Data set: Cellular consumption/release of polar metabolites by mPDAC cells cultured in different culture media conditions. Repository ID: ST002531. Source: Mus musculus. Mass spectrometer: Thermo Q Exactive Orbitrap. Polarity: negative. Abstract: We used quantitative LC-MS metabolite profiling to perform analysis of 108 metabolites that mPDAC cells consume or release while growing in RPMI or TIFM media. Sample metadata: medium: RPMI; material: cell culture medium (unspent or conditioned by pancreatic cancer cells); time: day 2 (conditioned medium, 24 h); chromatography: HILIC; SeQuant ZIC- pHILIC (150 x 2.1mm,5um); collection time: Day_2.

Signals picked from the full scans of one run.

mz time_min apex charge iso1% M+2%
80.012 7.66 8.5e4 - - -
293.178 7.66 7.0e4 - - -
291.038 7.66 5.5e4 - - -
157.027 7.66 5.4e4 - - -
118.993 7.66 5.3e4 - - -
368.017 7.66 4.7e4 - - -
159.068 7.66 3.9e4 - - -
105.003 7.66 3.9e4 - - -
336.010 7.66 3.6e4 - - -
288.911 7.66 3.5e4 - - -
132.869 7.66 3.4e4 - - -
335.905 7.66 2.9e4 - - -
238.110 7.66 2.9e4 - - -
199.956 7.66 2.4e4 - - -
192.244 7.66 2.4e4 - - -
81.046 7.66 2.3e4 - - -
121.030 7.66 2.1e4 - - -
312.354 7.66 2.0e4 - - -
171.068 7.68 1.5e5 - - -
162.044 7.68 1.4e5 - - -
313.933 7.68 1.2e5 - - -
212.061 7.68 1.0e5 - - -
241.107 7.68 7.9e4 - - -
286.914 7.68 6.6e4 - - -
101.025 7.68 5.6e4 - - -
209.936 7.68 4.6e4 - - -
339.107 7.68 4.2e4 - - -
217.110 7.68 3.9e4 - - -
115.004 7.68 3.6e4 - - -
134.974 7.68 3.2e4 - - -
215.058 7.68 3.0e4 - - -
240.145 7.68 3.0e4 - - -
256.238 7.68 3.0e4 - - -
284.270 7.68 3.0e4 - - -
168.752 7.68 2.8e4 - - -
244.121 7.68 2.6e4 - - -
85.250 7.68 2.6e4 - - -
156.945 7.68 2.5e4 - - -
122.025 7.68 2.4e4 - - -
411.497 7.68 2.4e4 - - -
